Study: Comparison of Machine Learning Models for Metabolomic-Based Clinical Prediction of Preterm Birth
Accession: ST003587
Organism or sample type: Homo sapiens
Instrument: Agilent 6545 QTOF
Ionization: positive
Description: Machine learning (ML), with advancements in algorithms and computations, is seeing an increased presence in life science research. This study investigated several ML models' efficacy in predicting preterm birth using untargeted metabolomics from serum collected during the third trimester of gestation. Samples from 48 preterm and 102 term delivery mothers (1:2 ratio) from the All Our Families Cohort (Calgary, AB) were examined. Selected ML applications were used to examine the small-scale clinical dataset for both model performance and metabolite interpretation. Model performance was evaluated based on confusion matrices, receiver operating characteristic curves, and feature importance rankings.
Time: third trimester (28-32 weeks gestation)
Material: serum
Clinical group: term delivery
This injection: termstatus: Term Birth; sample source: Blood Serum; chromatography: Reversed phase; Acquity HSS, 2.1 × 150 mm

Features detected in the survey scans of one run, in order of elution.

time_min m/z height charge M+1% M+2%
1.23 248.112 5.6e2 - - -
1.23 227.139 5.5e2 - - -
1.23 201.123 5.5e2 - - -
1.23 227.103 5.5e2 - - -
1.23 297.012 5.4e2 - - -
1.23 145.022 5.4e2 - - -
1.23 226.107 5.4e2 - - -
1.23 326.242 5.1e2 - - -
1.23 307.098 5.1e2 - - -
1.23 357.164 5.0e2 - - -
1.23 226.045 4.9e2 - - -
1.23 243.139 4.8e2 - - -
1.23 286.089 4.7e2 - - -
1.23 212.127 4.7e2 - - -
1.23 104.070 4.6e2 - - -
1.23 211.108 4.6e2 - - -
1.23 170.117 4.2e2 - - -
1.23 300.104 4.0e2 - - -
1.23 247.129 3.9e2 - - -
1.23 229.974 3.9e2 - - -
1.23 103.054 3.9e2 - - -
1.23 96.044 3.9e2 - - -
1.23 273.116 3.7e2 - - -
1.23 282.119 3.6e2 - - -
1.23 331.099 3.5e2 - - -
1.23 257.112 3.5e2 - - -
1.23 159.113 3.5e2 - - -
1.23 398.200 3.4e2 - - -
1.23 179.081 3.2e2 - - -
1.23 206.982 3.2e2 - - -
1.23 251.044 3.1e2 - - -
1.23 232.153 3.0e2 - - -
1.23 278.644 3.0e2 - - -
1.23 240.170 3.0e2 - - -
1.23 363.125 3.0e2 - - -
1.23 188.092 1.7e3 - - -
1.23 298.175 1.7e3 - - -
1.23 215.175 1.6e3 - - -
1.23 307.185 1.6e3 - - -
1.23 289.149 1.6e3 1 19 -
